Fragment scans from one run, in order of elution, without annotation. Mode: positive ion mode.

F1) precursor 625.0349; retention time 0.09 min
477.9901,45; 540.0053,120; 558.0165,43; 622.0290,1000; 623.0316,183

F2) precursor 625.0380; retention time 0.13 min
477.9896,43; 540.0063,115; 558.0173,41; 622.0293,1000; 623.0322,181

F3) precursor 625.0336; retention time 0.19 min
477.9896,40; 540.0065,110; 558.0161,40; 622.0285,1000; 623.0320,183

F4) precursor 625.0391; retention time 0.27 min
477.9900,43; 540.0065,116; 558.0164,40; 622.0294,1000; 623.0321,176

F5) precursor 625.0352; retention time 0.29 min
393.9706,33; 475.9942,34; 477.9888,50; 540.0064,127; 558.0177,47; 622.0289,1000; 623.0315,177

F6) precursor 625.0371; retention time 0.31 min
475.9940,31; 477.9893,51; 540.0064,126; 558.0178,45; 622.0290,1000; 623.0316,173

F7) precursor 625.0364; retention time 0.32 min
477.9898,47; 540.0054,124; 558.0170,43; 622.0287,1000; 623.0319,186

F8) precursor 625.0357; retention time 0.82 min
477.9899,44; 540.0071,109; 558.0170,45; 622.0287,1000; 623.0316,183

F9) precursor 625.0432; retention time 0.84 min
393.9714,31; 475.9944,33; 477.9901,47; 540.0066,126; 558.0173,47; 622.0292,1000; 623.0317,189

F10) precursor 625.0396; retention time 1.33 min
475.9940,32; 477.9898,50; 540.0062,132; 558.0169,44; 622.0289,1000; 623.0317,183

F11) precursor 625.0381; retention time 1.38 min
477.9891,51; 540.0065,121; 558.0178,49; 622.0293,1000; 623.0317,183

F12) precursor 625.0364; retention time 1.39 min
477.9899,47; 540.0068,125; 558.0170,45; 622.0293,1000; 623.0319,181

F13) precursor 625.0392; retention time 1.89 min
475.9941,30; 477.9895,48; 540.0064,123; 558.0171,47; 622.0291,1000; 623.0319,190

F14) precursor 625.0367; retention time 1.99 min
477.9887,46; 540.0065,123; 558.0164,47; 622.0288,1000; 623.0323,178

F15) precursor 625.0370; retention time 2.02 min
477.9891,43; 540.0065,121; 558.0172,45; 622.0289,1000; 623.0319,179

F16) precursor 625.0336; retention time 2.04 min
475.9937,32; 477.9900,44; 540.0056,126; 558.0168,44; 622.0291,1000; 623.0319,188

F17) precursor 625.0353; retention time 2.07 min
475.9933,30; 477.9898,43; 540.0065,115; 558.0165,38; 622.0290,1000; 623.0322,182

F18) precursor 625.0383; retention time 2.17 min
477.9902,43; 540.0059,120; 558.0167,41; 622.0292,1000; 623.0324,171

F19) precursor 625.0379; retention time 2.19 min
477.9899,40; 540.0065,117; 558.0183,43; 622.0292,1000; 623.0319,189

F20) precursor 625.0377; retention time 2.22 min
475.9935,33; 477.9890,53; 540.0062,124; 558.0170,46; 622.0289,1000; 623.0322,188

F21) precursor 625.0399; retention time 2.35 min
477.9896,46; 540.0065,126; 558.0169,43; 622.0295,1000; 623.0322,190

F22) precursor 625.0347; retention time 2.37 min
475.9941,33; 477.9908,48; 540.0073,126; 558.0178,47; 622.0292,1000; 623.0323,178

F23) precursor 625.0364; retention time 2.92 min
393.9718,31; 475.9949,31; 477.9897,54; 540.0062,124; 558.0160,48; 622.0288,1000; 623.0320,184

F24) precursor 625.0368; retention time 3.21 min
393.9716,30; 475.9937,36; 477.9900,53; 540.0057,123; 558.0170,45; 622.0290,1000; 623.0320,181

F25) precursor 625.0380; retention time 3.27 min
477.9902,50; 540.0061,120; 558.0173,43; 622.0289,1000; 623.0309,188

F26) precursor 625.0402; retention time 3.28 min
475.9944,32; 477.9905,47; 540.0064,124; 558.0169,51; 622.0291,1000; 623.0319,176

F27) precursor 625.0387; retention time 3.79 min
477.9895,48; 540.0059,117; 558.0168,42; 622.0288,1000; 623.0317,178

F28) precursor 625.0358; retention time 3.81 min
477.9904,45; 540.0056,119; 558.0158,45; 622.0287,1000; 623.0316,194

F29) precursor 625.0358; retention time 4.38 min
393.9711,30; 475.9937,31; 477.9913,52; 540.0066,121; 558.0167,45; 622.0292,1000; 623.0321,185

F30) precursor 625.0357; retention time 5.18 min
475.9932,32; 477.9896,57; 540.0060,129; 558.0167,52; 622.0289,1000; 623.0323,173

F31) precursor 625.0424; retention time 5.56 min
477.9893,43; 540.0061,113; 558.0167,40; 622.0286,1000; 623.0320,179

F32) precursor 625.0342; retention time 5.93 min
475.9943,30; 477.9892,41; 540.0063,120; 558.0175,42; 622.0291,1000; 623.0324,192

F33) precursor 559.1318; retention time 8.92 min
559.1335,1000; 559.4128,59

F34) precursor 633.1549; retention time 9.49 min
633.1512,1000

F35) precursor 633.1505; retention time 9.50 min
633.1527,1000

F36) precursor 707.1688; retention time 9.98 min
707.1679,1000

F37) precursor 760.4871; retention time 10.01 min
184.0741,1000; 185.0737,78; 200.9524,46; 325.2159,51; 457.2296,58; 504.2465,67; 758.5652,124; 760.4896,571

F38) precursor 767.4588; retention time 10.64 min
170.9785,48; 216.9267,54; 323.1933,76; 325.2115,73; 465.2409,57; 467.2586,68; 487.2183,78; 489.2333,74; 490.2382,37; 764.5182,39; 765.5267,36; 767.4639,1000

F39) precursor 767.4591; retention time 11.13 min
170.9817,65; 216.9219,45; 226.9527,114; 317.8764,50; 323.1919,50; 325.2100,77; 465.2421,103; 487.2202,71; 489.2340,57; 765.5021,51; 767.4611,1000

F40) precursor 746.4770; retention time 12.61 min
148.9970,199; 167.0085,53; 223.9522,60; 295.8974,69; 368.9546,98; 465.2370,70; 534.8957,53; 621.4880,116; 743.5006,60; 744.1562,760; 744.4935,1000; 744.8299,765; 746.4784,167

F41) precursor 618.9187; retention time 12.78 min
195.9681,240; 331.9526,216; 351.9603,155; 353.9506,195; 368.9498,223; 393.9623,185; 455.9856,161; 457.9832,186; 475.9890,231; 477.9882,255; 540.0066,1000; 558.0196,354; 615.5891,336; 616.5821,236

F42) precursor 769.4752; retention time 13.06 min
158.9622,63; 195.0026,69; 216.9225,53; 226.9514,95; 325.2131,172; 467.2577,103; 468.2605,73; 489.2319,153; 490.2431,44; 587.5536,36; 767.4640,115; 769.4740,1000

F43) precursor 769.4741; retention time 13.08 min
170.9797,54; 195.0016,132; 216.9246,46; 226.9519,106; 317.8809,51; 325.2116,114; 326.2147,36; 467.2549,127; 489.2350,138; 490.2350,41; 767.4561,121; 769.4766,1000

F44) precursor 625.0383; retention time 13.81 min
477.9891,48; 540.0065,123; 558.0168,40; 622.0287,1000; 623.0320,185

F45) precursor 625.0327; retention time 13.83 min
477.9900,42; 540.0059,108; 558.0176,39; 622.0289,1000; 623.0316,182

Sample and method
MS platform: maXis
Study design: Tomato samples from different sources (grocery store, farmer's market, home garden), product types (fresh, canned, sundried) and ripening days were profiled by untargeted LC-MS/MS for a food metabolomics class. The design allows comparison of storage time and product type.
Method: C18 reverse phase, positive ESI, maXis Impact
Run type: blank
Dataset: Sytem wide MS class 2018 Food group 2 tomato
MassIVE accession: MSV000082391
